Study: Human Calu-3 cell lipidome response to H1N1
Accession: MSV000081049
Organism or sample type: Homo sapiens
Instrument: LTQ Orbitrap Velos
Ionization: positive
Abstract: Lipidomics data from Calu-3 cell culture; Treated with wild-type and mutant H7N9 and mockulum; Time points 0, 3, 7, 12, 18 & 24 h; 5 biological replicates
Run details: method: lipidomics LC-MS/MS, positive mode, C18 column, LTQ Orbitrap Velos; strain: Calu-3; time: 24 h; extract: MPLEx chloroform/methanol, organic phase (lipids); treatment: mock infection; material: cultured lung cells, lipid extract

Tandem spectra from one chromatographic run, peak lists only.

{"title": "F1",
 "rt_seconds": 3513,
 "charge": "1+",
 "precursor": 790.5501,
 "productMz": [161.8327, 184.2058, 185.0508, 194.1198, 229.2609, 279.9857, 343.2306, 354.3217, 387.8693, 504.4969, 510.3405, 605.9694, 607.8083, 615.0115, 646.3169, 649.4800, 715.6709, 735.6683, 747.5742, 757.8322, 772.8485, 786.4348],
 "h": [10, 83, 37, 13, 15, 39, 52, 24, 12, 100, 11, 11, 23, 15, 10, 45, 16, 42, 95, 14, 43, 13]}

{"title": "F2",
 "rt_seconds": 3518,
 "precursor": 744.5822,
 "productMz": [165.8188, 184.0180, 184.9193, 390.9094, 445.4239, 480.5761, 487.3878, 498.9665, 500.6821, 504.4237, 513.8228, 536.7234, 576.3715, 686.6967, 692.3711, 694.7462, 724.3572, 733.8572],
 "h": [4, 100, 8, 3, 3, 6, 3, 3, 4, 5, 4, 4, 4, 13, 7, 6, 3, 3]}

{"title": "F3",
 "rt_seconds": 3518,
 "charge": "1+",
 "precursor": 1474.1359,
 "productMz": [282.9401, 393.2686, 720.4395, 721.5640, 736.8318, 745.7859, 753.8337, 770.6459, 772.8189, 935.5759, 994.8350, 1157.9872, 1266.9171, 1288.3492, 1303.1797, 1321.4441, 1368.9200, 1402.1110, 1405.1869, 1417.3401, 1435.9998, 1444.4030],
 "h": [24, 15, 18, 16, 15, 16, 29, 17, 17, 18, 39, 16, 100, 21, 22, 17, 21, 18, 16, 16, 19, 18]}

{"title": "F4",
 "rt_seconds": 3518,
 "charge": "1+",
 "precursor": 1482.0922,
 "productMz": [718.5505, 719.6787, 720.6226, 721.6519, 734.6479, 735.6793, 736.6799, 746.6213, 747.6519, 748.7205, 749.6047, 753.5944, 760.6393, 761.6683, 762.6152, 763.5934, 774.7120, 776.5603, 917.7861, 918.6198, 945.7745, 1423.2018],
 "h": [9, 13, 100, 19, 60, 62, 9, 55, 50, 25, 14, 6, 18, 22, 79, 9, 7, 11, 9, 8, 12, 10]}

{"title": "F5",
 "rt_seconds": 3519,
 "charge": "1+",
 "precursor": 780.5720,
 "productMz": [261.9650, 359.9822, 378.3591, 393.3197, 538.3699, 572.6911, 588.1236, 588.7798, 589.9768, 597.5446, 600.5994, 601.5354, 602.7397, 604.2230, 618.7310, 620.1309, 623.7532, 639.5302, 655.2579, 721.5367, 723.0065, 737.6511],
 "h": [3, 2, 2, 3, 3, 5, 7, 2, 5, 3, 100, 5, 9, 3, 26, 2, 3, 11, 3, 6, 2, 4]}

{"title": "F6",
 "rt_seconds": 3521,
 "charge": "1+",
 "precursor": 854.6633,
 "productMz": [356.0852, 366.9422, 382.1174, 386.4179, 470.9387, 493.8768, 506.1575, 516.3573, 531.3781, 590.0504, 610.4001, 627.0663, 629.9156, 646.2523, 694.1096, 704.1327, 721.9408, 795.5868, 796.6459, 800.5588, 822.8231, 836.3552],
 "h": [12, 14, 16, 14, 16, 21, 15, 44, 14, 12, 13, 16, 14, 16, 15, 14, 16, 21, 15, 53, 100, 27]}

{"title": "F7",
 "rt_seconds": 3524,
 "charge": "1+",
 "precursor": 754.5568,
 "productMz": [91.0532, 93.0687, 95.0844, 105.0686, 107.0841, 119.0841, 120.0875, 121.0996, 129.0529, 133.0994, 147.1148, 203.1765, 204.1803, 294.3121, 295.3151, 361.2692, 362.2722, 363.2751, 365.3002, 392.2876, 393.2904, 394.2934],
 "h": [27, 19, 29, 18, 14, 31, 15, 20, 27, 25, 12, 26, 23, 28, 37, 62, 100, 59, 22, 30, 44, 23]}

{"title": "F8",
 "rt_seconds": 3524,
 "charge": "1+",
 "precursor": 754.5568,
 "productMz": [361.3508, 362.2500, 363.2917, 365.2807, 390.3060, 392.3098, 393.2891, 394.3025, 613.7071, 695.6682, 735.5757, 736.5753],
 "h": [16, 28, 14, 3, 7, 78, 100, 45, 10, 4, 22, 26]}

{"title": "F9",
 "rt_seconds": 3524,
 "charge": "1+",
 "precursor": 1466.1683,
 "productMz": [718.6453, 719.7186, 720.6454, 721.6340, 732.5093, 734.6332, 744.6302, 745.7710, 746.6443, 747.7372, 760.6814, 903.7068, 929.6211, 1407.2231],
 "h": [4, 4, 100, 9, 2, 12, 4, 5, 96, 12, 12, 6, 11, 4]}

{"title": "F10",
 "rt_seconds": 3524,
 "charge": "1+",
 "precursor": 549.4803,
 "productMz": [93.0688, 95.0845, 97.1001, 107.0843, 109.0999, 111.0791, 111.1156, 121.0997, 123.1154, 135.1151, 137.1308, 139.1100, 149.1305, 151.1462, 163.1460, 211.2029, 219.2081, 237.2183, 239.2343, 247.2386, 265.2495, 549.4806],
 "h": [12, 100, 46, 12, 65, 5, 19, 37, 34, 40, 19, 4, 16, 7, 7, 13, 9, 10, 8, 7, 12, 76]}

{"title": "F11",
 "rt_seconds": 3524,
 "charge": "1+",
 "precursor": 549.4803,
 "productMz": [121.0228, 137.0601, 159.1837, 211.1976, 219.1176, 237.2330, 245.1570, 247.2627, 254.9105, 265.2281, 285.1689, 302.9980, 313.2336, 333.8345, 340.9429, 353.3313, 388.9628, 407.9745, 410.8709, 475.5686, 494.2057, 498.8509],
 "h": [39, 46, 48, 37, 97, 99, 25, 83, 23, 100, 75, 43, 37, 19, 39, 74, 49, 32, 66, 48, 24, 20]}

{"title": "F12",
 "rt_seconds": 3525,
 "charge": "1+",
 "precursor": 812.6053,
 "productMz": [184.0885, 316.1151, 452.4107, 479.3895, 480.5370, 486.2814, 487.2295, 513.2526, 562.6625, 599.3899, 603.8757, 605.6302, 613.8777, 670.2188, 684.5448, 702.0764, 751.7588, 752.4396, 753.6925, 770.5317, 794.8241, 795.7039],
 "h": [100, 12, 8, 7, 7, 12, 15, 6, 6, 8, 6, 21, 6, 6, 24, 7, 16, 14, 86, 9, 7, 18]}

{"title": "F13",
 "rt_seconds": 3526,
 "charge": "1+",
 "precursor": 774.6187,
 "productMz": [183.9961, 184.9668, 186.0051, 414.3472, 481.3289, 633.6013, 651.6752, 731.5464],
 "h": [100, 30, 11, 3, 2, 6, 2, 48]}

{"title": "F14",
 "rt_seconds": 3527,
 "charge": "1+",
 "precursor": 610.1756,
 "productMz": [147.0638, 149.0429, 167.0533, 221.0814, 225.0398, 239.0918, 266.9957, 281.0476, 285.0061, 299.0579, 326.9616, 344.9722, 355.0655, 400.9793, 415.0315, 418.9897],
 "h": [3, 24, 4, 39, 4, 15, 10, 21, 43, 22, 3, 7, 100, 17, 9, 8]}

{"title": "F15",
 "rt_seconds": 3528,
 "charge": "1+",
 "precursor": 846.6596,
 "productMz": [184.0616, 304.0845, 410.9417, 460.4604, 462.5329, 464.3498, 523.2814, 535.1739, 552.3499, 564.2590, 565.7188, 662.3831, 663.4225, 705.7281, 723.5944, 736.2349, 759.7312, 786.4958, 787.5935, 804.9102, 818.6904, 828.9568],
 "h": [29, 5, 6, 4, 4, 25, 5, 6, 9, 24, 17, 3, 14, 5, 3, 4, 6, 28, 100, 9, 5, 8]}

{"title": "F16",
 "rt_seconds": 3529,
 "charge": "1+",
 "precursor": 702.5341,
 "productMz": [339.2852, 364.2523, 390.2849, 392.3068, 684.5665],
 "h": [29, 100, 4, 9, 16]}

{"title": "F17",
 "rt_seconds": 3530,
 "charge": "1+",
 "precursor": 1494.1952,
 "productMz": [720.6422, 721.6136, 722.6474, 734.6539, 735.7119, 746.6734, 747.6283, 748.5944, 760.6661, 761.6491, 762.6450, 772.6604, 773.6682, 774.6271, 786.6641, 787.6200, 929.6855, 930.6650, 1434.1689, 1435.1986],
 "h": [16, 15, 2, 4, 3, 94, 100, 16, 15, 18, 3, 16, 20, 4, 3, 3, 8, 9, 9, 2]}

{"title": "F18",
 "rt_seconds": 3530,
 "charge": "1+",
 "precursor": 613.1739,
 "productMz": [149.0428, 151.0396, 221.0812, 222.0819, 223.0780, 239.0916, 281.0474, 282.0479, 283.0444, 285.0059, 286.0061, 287.0029, 288.0035, 299.0578, 300.0581, 301.0548, 355.0654, 356.0660, 357.0632, 358.0637, 402.9774, 403.9773],
 "h": [52, 16, 45, 35, 31, 18, 17, 22, 18, 37, 40, 44, 25, 18, 21, 23, 37, 87, 100, 97, 20, 27]}

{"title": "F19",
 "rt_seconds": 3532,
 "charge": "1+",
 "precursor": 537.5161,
 "productMz": [99.1157, 107.0085, 113.0955, 127.0692, 137.1107, 169.1856, 178.9729, 183.1949, 239.1905, 263.3132, 281.2534, 297.2303, 424.3241, 515.1198],
 "h": [9, 3, 3, 17, 2, 17, 2, 16, 23, 23, 100, 25, 7, 3]}

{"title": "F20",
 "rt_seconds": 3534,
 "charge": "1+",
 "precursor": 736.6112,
 "productMz": [146.9800, 184.0708, 185.0743, 186.0750, 294.3118, 295.3152],
 "h": [3, 100, 24, 11, 3, 3]}

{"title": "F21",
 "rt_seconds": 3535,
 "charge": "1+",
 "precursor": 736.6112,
 "productMz": [184.0855, 231.1696, 296.2695, 470.3227, 515.1064, 590.6725, 591.8269, 611.5253, 612.7776, 641.7281, 653.7523, 657.2080, 728.0743],
 "h": [11, 10, 14, 13, 6, 56, 7, 26, 100, 4, 3, 8, 4]}

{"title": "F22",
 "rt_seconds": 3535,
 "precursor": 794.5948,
 "productMz": [146.9799, 184.0710, 589.5477, 611.5297, 735.5208, 794.5936],
 "h": [11, 100, 13, 9, 38, 10]}

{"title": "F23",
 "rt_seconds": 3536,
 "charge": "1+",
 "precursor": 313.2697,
 "productMz": [93.0688, 95.0844, 97.1001, 101.0588, 103.0742, 107.0840, 109.0999, 111.1156, 117.0894, 121.0999, 123.1152, 125.0942, 135.1150, 137.1308, 139.1099, 149.1303, 151.1462, 173.1520, 187.1671, 239.2340, 257.2439, 313.2696],
 "h": [4, 100, 28, 3, 16, 3, 59, 6, 6, 3, 22, 3, 4, 8, 3, 3, 3, 2, 3, 4, 22, 78]}

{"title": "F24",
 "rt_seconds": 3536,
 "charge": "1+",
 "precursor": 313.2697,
 "productMz": [85.0276, 95.1223, 97.1187, 109.1093, 111.1107, 123.0939, 137.1373, 151.1718, 221.2379, 239.2274, 257.2401],
 "h": [4, 19, 10, 13, 4, 19, 11, 5, 13, 85, 100]}

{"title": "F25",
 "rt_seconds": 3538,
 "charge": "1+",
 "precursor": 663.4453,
 "productMz": [439.1975, 495.2596, 551.3208, 607.3824],
 "h": [13, 100, 69, 18]}

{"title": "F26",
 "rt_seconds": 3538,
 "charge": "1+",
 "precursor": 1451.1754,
 "productMz": [464.9551, 507.7995, 681.3772, 687.2612, 692.7180, 731.9288, 746.5265, 801.5062, 867.3907, 930.8982, 931.9437, 1005.1888, 1195.1313, 1241.5369, 1285.1564, 1292.8984, 1342.7788, 1346.8707, 1395.7607, 1424.6952, 1426.0797, 1432.0542],
 "h": [13, 17, 13, 13, 33, 27, 27, 22, 16, 13, 21, 24, 15, 19, 12, 100, 20, 26, 26, 19, 69, 29]}

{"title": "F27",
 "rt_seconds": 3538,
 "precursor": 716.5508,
 "productMz": [95.0846, 97.1001, 109.1000, 121.0998, 135.1152, 149.1307, 184.0710, 247.2387, 265.2495, 280.2966, 339.2852, 378.2724],
 "h": [4, 3, 3, 4, 4, 2, 14, 2, 3, 10, 100, 16]}

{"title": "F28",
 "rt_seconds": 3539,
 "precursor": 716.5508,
 "productMz": [261.2940, 301.9810, 339.2725, 410.0745, 417.4889, 423.4969, 429.8690, 442.8101, 516.9777, 603.8409, 627.7914, 688.0295, 702.3738],
 "h": [24, 68, 62, 25, 100, 38, 49, 36, 33, 27, 22, 83, 39]}

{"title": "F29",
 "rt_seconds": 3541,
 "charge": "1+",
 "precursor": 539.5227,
 "productMz": [100.1387, 116.9008, 124.0523, 127.1176, 139.1476, 142.1695, 149.0178, 156.1823, 166.1679, 169.1968, 212.0737, 225.2687, 240.2660, 257.2502, 263.3224, 264.3208, 281.3134, 282.2559, 283.3083, 298.1371, 299.3363, 327.2614],
 "h": [30, 20, 14, 12, 9, 23, 21, 25, 10, 14, 13, 29, 20, 9, 31, 17, 100, 56, 39, 48, 16, 19]}

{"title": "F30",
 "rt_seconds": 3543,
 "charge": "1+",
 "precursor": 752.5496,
 "productMz": [361.2383, 364.2600, 389.3058, 392.2575, 611.5481, 734.5437],
 "h": [28, 4, 2, 100, 2, 14]}

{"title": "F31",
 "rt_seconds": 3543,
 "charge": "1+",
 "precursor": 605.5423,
 "productMz": [93.0688, 95.0845, 97.1001, 107.0843, 109.0999, 111.1156, 121.0997, 123.1154, 125.1308, 135.1151, 137.1307, 149.1305, 151.1461, 153.1257, 163.1459, 165.1617, 177.1615, 247.2388, 249.2544, 265.2493, 267.2649, 605.5425],
 "h": [5, 43, 24, 5, 32, 14, 17, 17, 2, 18, 8, 8, 5, 3, 3, 4, 2, 7, 2, 21, 7, 100]}

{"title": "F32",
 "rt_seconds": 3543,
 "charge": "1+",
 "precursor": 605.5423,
 "productMz": [135.0593, 137.1088, 149.0986, 151.1693, 165.1690, 179.2050, 247.2900, 249.2622, 265.2359, 267.3069, 303.3755, 321.2622, 322.3358, 323.3550, 531.6454, 532.5641, 549.6062, 569.6472, 587.9194],
 "h": [7, 5, 4, 5, 5, 3, 22, 5, 100, 40, 4, 18, 2, 5, 18, 2, 4, 2, 2]}

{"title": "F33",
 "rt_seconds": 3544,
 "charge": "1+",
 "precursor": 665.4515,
 "productMz": [164.9995, 439.1961, 440.2009, 441.2044, 473.7571, 479.0644, 495.2588, 496.2625, 497.2654, 552.3242, 553.3266, 609.3883],
 "h": [2, 5, 15, 17, 2, 2, 9, 78, 100, 21, 57, 13]}

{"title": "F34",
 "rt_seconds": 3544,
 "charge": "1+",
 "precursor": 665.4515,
 "productMz": [128.9901, 154.9880, 224.8961, 348.7705, 381.0903, 389.1945, 403.7788, 462.1844, 476.8819, 480.4493, 552.3231, 553.4639, 567.4163, 569.4361, 585.2069, 598.4462, 609.4655, 620.5297, 629.3437, 643.8981, 646.5545, 656.6143],
 "h": [4, 4, 4, 7, 5, 12, 4, 13, 6, 8, 4, 27, 4, 4, 5, 5, 100, 5, 8, 5, 7, 9]}

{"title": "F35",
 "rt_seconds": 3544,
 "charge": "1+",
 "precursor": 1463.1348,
 "productMz": [606.5648, 607.6472, 692.6944, 718.0541, 718.7337, 720.5959, 732.6416, 734.7633, 744.6370, 746.6182, 747.5096, 748.7025, 758.4412, 760.6199, 772.7046, 773.6007, 1143.7029, 1206.0737, 1227.3463, 1394.0519, 1405.2231, 1427.0995],
 "h": [10, 17, 14, 7, 73, 68, 7, 7, 31, 100, 21, 9, 7, 8, 25, 7, 7, 8, 6, 8, 10, 7]}

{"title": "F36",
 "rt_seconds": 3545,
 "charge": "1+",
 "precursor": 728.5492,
 "productMz": [95.0844, 97.1000, 109.0999, 121.0996, 123.1154, 135.1151, 147.1151, 263.2333, 294.3117, 337.2694, 339.2848, 364.2567, 365.3005, 390.2717, 392.2874],
 "h": [6, 3, 5, 3, 3, 3, 2, 2, 7, 100, 25, 3, 19, 5, 17]}

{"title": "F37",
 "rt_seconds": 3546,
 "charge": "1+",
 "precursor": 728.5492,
 "productMz": [216.2544, 261.8741, 271.0687, 310.8762, 337.3651, 339.2620, 350.9092, 364.3011, 365.4186, 390.2512, 392.3329, 409.3079, 479.1698, 545.4667, 554.6893, 579.8684, 585.8466, 596.9314, 613.6243, 684.6880, 685.7145, 710.6328],
 "h": [12, 24, 9, 20, 100, 15, 12, 32, 29, 62, 93, 9, 9, 35, 14, 11, 9, 12, 19, 14, 23, 29]}

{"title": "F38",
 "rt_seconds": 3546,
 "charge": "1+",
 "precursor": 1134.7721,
 "productMz": [289.2516, 352.1608, 393.2849, 594.4557, 625.2859, 628.8528, 629.6339, 639.5964, 648.7328, 675.7369, 744.7275, 769.8640, 782.5231, 784.8712, 786.3794, 796.2068, 829.9729, 910.0460, 954.8450, 996.4811, 1049.7550, 1116.7939],
 "h": [20, 24, 26, 16, 24, 17, 25, 20, 20, 39, 21, 29, 18, 27, 25, 23, 17, 27, 18, 18, 44, 100]}

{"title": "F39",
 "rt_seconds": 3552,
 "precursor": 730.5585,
 "productMz": [95.0840, 155.1201, 177.0275, 182.0553, 184.0708, 288.7677, 294.3137, 295.3098, 337.2695, 338.2729, 339.2768, 340.2882, 341.2922, 364.2566, 365.2642, 365.2987, 366.3032, 367.3066, 392.2839, 393.2894, 394.2912, 589.5482],
 "h": [4, 3, 3, 3, 100, 3, 4, 4, 35, 63, 38, 20, 12, 3, 7, 13, 21, 15, 8, 11, 4, 26]}

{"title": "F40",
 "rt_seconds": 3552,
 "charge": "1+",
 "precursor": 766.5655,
 "productMz": [91.0532, 93.0688, 95.0845, 105.0687, 107.0844, 109.0999, 119.0842, 121.0997, 131.0842, 133.0997, 135.1153, 146.9800, 184.0708, 185.0745, 186.0754, 280.2963, 361.2701, 378.2724, 389.3000, 406.3038, 668.4642, 707.4902],
 "h": [4, 5, 8, 4, 5, 4, 5, 7, 3, 4, 4, 7, 63, 5, 6, 13, 3, 19, 100, 3, 4, 5]}

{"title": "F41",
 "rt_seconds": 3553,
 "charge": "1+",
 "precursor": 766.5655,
 "productMz": [268.2917, 284.9889, 337.6885, 361.1379, 378.3912, 389.3297, 470.3436, 483.1396, 500.3150, 529.7698, 536.2808, 555.5143, 574.6852, 585.1705, 586.6603, 588.6816, 603.6869, 604.7310, 668.4877, 707.5724, 740.2781, 748.4565],
 "h": [10, 4, 7, 7, 34, 13, 8, 11, 16, 20, 4, 5, 18, 14, 100, 23, 17, 36, 6, 32, 14, 6]}

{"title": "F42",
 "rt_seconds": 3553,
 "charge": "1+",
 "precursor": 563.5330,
 "productMz": [121.1006, 123.1458, 135.0798, 137.0666, 149.1459, 151.1647, 155.1305, 163.1682, 165.1665, 177.1709, 183.1647, 191.1293, 193.1508, 207.2384, 219.2622, 223.1686, 233.1962, 263.3017, 265.2202, 281.2211, 289.2983, 307.2635],
 "h": [9, 8, 18, 9, 9, 7, 5, 8, 7, 11, 5, 7, 5, 8, 6, 6, 5, 6, 6, 9, 39, 100]}

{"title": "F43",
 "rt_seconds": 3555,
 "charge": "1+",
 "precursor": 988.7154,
 "productMz": [334.6794, 382.2365, 425.9417, 476.9242, 517.7962, 624.9673, 645.7769, 654.9797, 663.7807, 678.0029, 709.2310, 788.4667, 823.7946, 832.5326, 884.1298, 889.5551, 891.3768, 910.9470, 912.5533, 939.3414, 952.0569, 970.8999],
 "h": [27, 23, 87, 42, 58, 35, 38, 26, 26, 29, 46, 40, 99, 65, 32, 100, 35, 26, 25, 28, 30, 39]}

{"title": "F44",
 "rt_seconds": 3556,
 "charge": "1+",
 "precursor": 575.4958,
 "productMz": [93.0688, 95.0844, 97.0637, 97.1001, 107.0843, 109.0999, 111.0791, 111.1155, 121.0996, 123.1153, 125.0945, 135.1151, 137.1306, 139.1099, 149.1305, 153.1252, 163.1461, 219.2076, 237.2181, 247.2383, 265.2495, 575.4954],
 "h": [29, 100, 7, 54, 32, 63, 11, 23, 83, 30, 6, 78, 19, 8, 33, 6, 14, 11, 15, 10, 13, 43]}

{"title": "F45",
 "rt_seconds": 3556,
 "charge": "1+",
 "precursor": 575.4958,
 "productMz": [121.0526, 135.1365, 151.1235, 153.1581, 156.1013, 161.1900, 203.1743, 219.1649, 222.2103, 237.2587, 245.8986, 247.3033, 251.1726, 293.2558, 303.3770, 311.3368, 321.3559, 464.5052, 483.6735, 501.5018, 529.8824, 557.5723],
 "h": [5, 31, 10, 15, 5, 6, 5, 22, 4, 100, 5, 34, 9, 12, 7, 30, 5, 6, 9, 75, 5, 6]}

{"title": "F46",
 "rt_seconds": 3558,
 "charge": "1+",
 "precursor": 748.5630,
 "productMz": [184.0423, 185.0198, 605.6529, 606.6584, 607.6199],
 "h": [18, 4, 10, 12, 100]}

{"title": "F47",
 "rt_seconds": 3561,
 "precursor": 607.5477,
 "productMz": [135.1604, 149.0757, 151.1127, 153.1425, 165.1433, 179.2189, 247.2747, 248.2939, 249.2958, 251.2893, 265.2292, 266.2038, 267.3252, 269.2315, 321.3201, 322.3717, 323.2869, 326.3708, 532.6288, 533.6371, 534.2486, 551.4523],
 "h": [10, 4, 8, 4, 4, 4, 15, 17, 15, 4, 73, 100, 77, 16, 11, 14, 16, 6, 4, 30, 4, 14]}

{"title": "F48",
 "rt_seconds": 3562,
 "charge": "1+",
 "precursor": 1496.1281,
 "productMz": [606.6239, 607.6463, 720.7179, 721.6086, 722.6515, 734.4948, 735.6818, 736.7368, 746.5723, 747.6996, 748.6896, 749.7225, 750.6627, 760.7810, 761.7323, 762.7120, 773.5936, 774.7234, 775.7568, 788.6135, 789.7898, 1436.0992],
 "h": [29, 48, 23, 28, 39, 79, 41, 17, 40, 81, 72, 100, 21, 32, 28, 39, 30, 49, 46, 23, 17, 22]}

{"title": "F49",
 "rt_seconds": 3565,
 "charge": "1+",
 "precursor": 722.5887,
 "productMz": [124.9983, 184.0709, 185.0745, 186.0751],
 "h": [7, 100, 24, 10]}

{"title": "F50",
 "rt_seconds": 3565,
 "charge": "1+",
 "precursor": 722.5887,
 "productMz": [184.1049, 186.0763, 267.7970, 345.2970, 377.6750, 382.2557, 383.2804, 403.1957, 467.3599, 488.1210, 539.3477, 569.4679, 576.6962, 577.6130, 594.6796, 598.6567, 599.7417, 604.1726, 620.5889, 625.4355, 648.4406, 661.3264],
 "h": [13, 13, 8, 19, 25, 14, 8, 17, 8, 8, 29, 12, 100, 45, 8, 20, 62, 8, 9, 12, 10, 7]}

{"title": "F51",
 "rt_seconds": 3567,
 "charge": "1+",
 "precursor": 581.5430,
 "productMz": [216.0976, 274.7677, 283.3150, 339.4084, 341.3344, 408.4668, 427.3104, 468.4238, 524.2039, 525.3113, 526.3654, 538.2714, 563.7167, 564.5608],
 "h": [2, 4, 2, 13, 5, 4, 2, 3, 3, 21, 21, 10, 100, 5]}

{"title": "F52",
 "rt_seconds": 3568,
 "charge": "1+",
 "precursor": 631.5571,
 "productMz": [93.0689, 95.0846, 97.1002, 107.0844, 109.1000, 111.1157, 121.0998, 123.1155, 125.1311, 135.1152, 137.1309, 149.1307, 151.1464, 153.1256, 163.1462, 165.1618, 247.2388, 264.2653, 265.2497, 275.2701, 293.2803, 631.5580],
 "h": [9, 50, 31, 10, 35, 16, 29, 19, 3, 30, 8, 17, 4, 4, 7, 5, 9, 4, 22, 7, 21, 100]}

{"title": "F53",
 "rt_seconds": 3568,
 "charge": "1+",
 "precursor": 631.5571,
 "productMz": [135.0490, 149.0911, 151.1702, 163.1048, 165.1017, 177.1277, 179.1395, 191.1262, 223.1810, 237.1496, 247.2167, 265.2354, 275.2509, 293.2547, 321.2710, 331.3582, 349.3090, 539.6070, 557.5792, 575.6599, 612.7274, 613.7685],
 "h": [7, 7, 3, 4, 4, 3, 3, 3, 3, 3, 15, 77, 21, 100, 15, 6, 44, 3, 39, 8, 4, 4]}

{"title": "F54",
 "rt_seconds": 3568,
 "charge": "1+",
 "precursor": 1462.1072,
 "productMz": [281.1074, 364.2758, 378.3706, 404.3870, 575.5850, 605.5582, 606.3203, 611.2852, 690.5602, 716.6436, 718.7035, 732.6298, 744.7740, 746.6071, 758.7009, 772.8021, 930.1285, 980.9268, 982.8107, 984.1355, 1403.1581, 1443.6458],
 "h": [3, 4, 2, 3, 11, 100, 3, 3, 4, 40, 10, 5, 7, 89, 6, 5, 3, 3, 3, 2, 4, 7]}

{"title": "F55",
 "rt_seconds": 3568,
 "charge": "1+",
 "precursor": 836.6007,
 "productMz": [146.9799, 184.0710, 293.2801, 467.2476, 495.2791, 631.5577, 653.5390, 777.5303, 836.6039],
 "h": [100, 46, 2, 5, 2, 43, 81, 19, 8]}

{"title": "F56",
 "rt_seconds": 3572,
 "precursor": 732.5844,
 "productMz": [183.9349, 187.1035, 209.9589, 232.9617, 238.8015, 390.8040, 394.4744, 441.8298, 445.1788, 491.3949, 523.1337, 536.7934, 587.4688, 608.4752, 609.6705, 662.6796, 679.0662, 693.7949, 701.4640, 702.6021, 709.2172, 712.4243],
 "h": [7, 9, 11, 7, 5, 6, 6, 5, 6, 7, 10, 5, 10, 13, 100, 5, 6, 6, 24, 10, 6, 5]}

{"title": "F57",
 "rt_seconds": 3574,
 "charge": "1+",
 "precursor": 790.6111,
 "productMz": [184.0354, 185.0012, 186.0017, 406.3427, 605.6506, 610.6151, 731.5961],
 "h": [100, 33, 16, 4, 13, 5, 3]}

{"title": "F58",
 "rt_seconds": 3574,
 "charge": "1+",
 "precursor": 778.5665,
 "productMz": [91.0532, 93.0688, 95.0844, 105.0687, 107.0841, 109.1001, 117.0686, 119.0841, 121.0995, 131.0838, 133.0992, 135.1148, 145.0993, 146.9797, 147.1149, 184.0708, 185.0744, 294.3116, 361.2691, 387.2844, 389.2997, 392.2873],
 "h": [6, 7, 8, 5, 5, 3, 4, 6, 6, 5, 6, 4, 5, 7, 3, 21, 4, 20, 4, 100, 4, 26]}

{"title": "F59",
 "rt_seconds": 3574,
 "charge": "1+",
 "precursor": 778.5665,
 "productMz": [324.0325, 361.7742, 383.2219, 387.4163, 392.4181, 421.8701, 435.9847, 458.6898, 490.4297, 561.5282, 615.9363, 648.2523, 651.6740, 653.8629, 654.7251, 674.6979, 680.0302, 680.8584, 718.8513, 720.7030, 735.6173, 760.7013],
 "h": [6, 8, 5, 21, 11, 6, 12, 13, 18, 12, 30, 8, 6, 14, 100, 5, 6, 13, 18, 16, 30, 23]}

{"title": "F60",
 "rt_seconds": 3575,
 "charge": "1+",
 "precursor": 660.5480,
 "productMz": [146.1674, 159.1557, 206.2056, 248.2061, 248.9458, 265.2436, 266.2854, 303.2610, 319.3929, 321.3182, 332.2210, 375.3914, 377.2702, 378.4381, 438.0714, 456.0866, 456.7052, 568.7232, 586.4238, 615.1257, 642.7128, 660.5394],
 "h": [4, 5, 18, 4, 3, 11, 4, 8, 4, 47, 3, 6, 23, 20, 6, 3, 5, 3, 9, 3, 4, 100]}

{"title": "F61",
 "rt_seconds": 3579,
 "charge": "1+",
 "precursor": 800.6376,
 "productMz": [184.0621, 185.0527, 186.0557, 409.3806, 414.4053, 427.0120, 475.4044, 489.2646, 490.2502, 509.4191, 547.4207, 550.3160, 610.1865, 631.7185, 646.4813, 657.5149, 659.8282, 677.5959, 741.4838, 757.5144, 758.7675, 782.7363],
 "h": [100, 17, 25, 6, 10, 4, 4, 6, 8, 3, 2, 2, 2, 2, 7, 5, 13, 5, 15, 52, 6, 7]}

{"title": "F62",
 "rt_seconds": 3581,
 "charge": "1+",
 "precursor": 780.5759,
 "productMz": [93.0687, 95.0844, 107.0843, 109.1000, 121.0997, 135.1148, 146.9798, 184.0707, 293.2796, 294.3117, 295.3146, 387.2839, 388.2879, 389.2914, 390.2709, 391.3152, 392.2873, 393.2912, 394.2929, 575.5391, 597.5252, 721.5051],
 "h": [9, 18, 9, 11, 13, 7, 100, 43, 17, 8, 11, 25, 47, 31, 8, 37, 9, 8, 7, 9, 11, 49]}

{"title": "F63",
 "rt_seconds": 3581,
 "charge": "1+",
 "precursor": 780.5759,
 "productMz": [264.1430, 265.0325, 297.9002, 412.2693, 418.4233, 497.3801, 559.4464, 600.8011, 650.8651, 657.6189, 694.4519, 721.6798, 773.3733],
 "h": [20, 2, 6, 6, 12, 16, 8, 17, 25, 22, 20, 100, 8]}
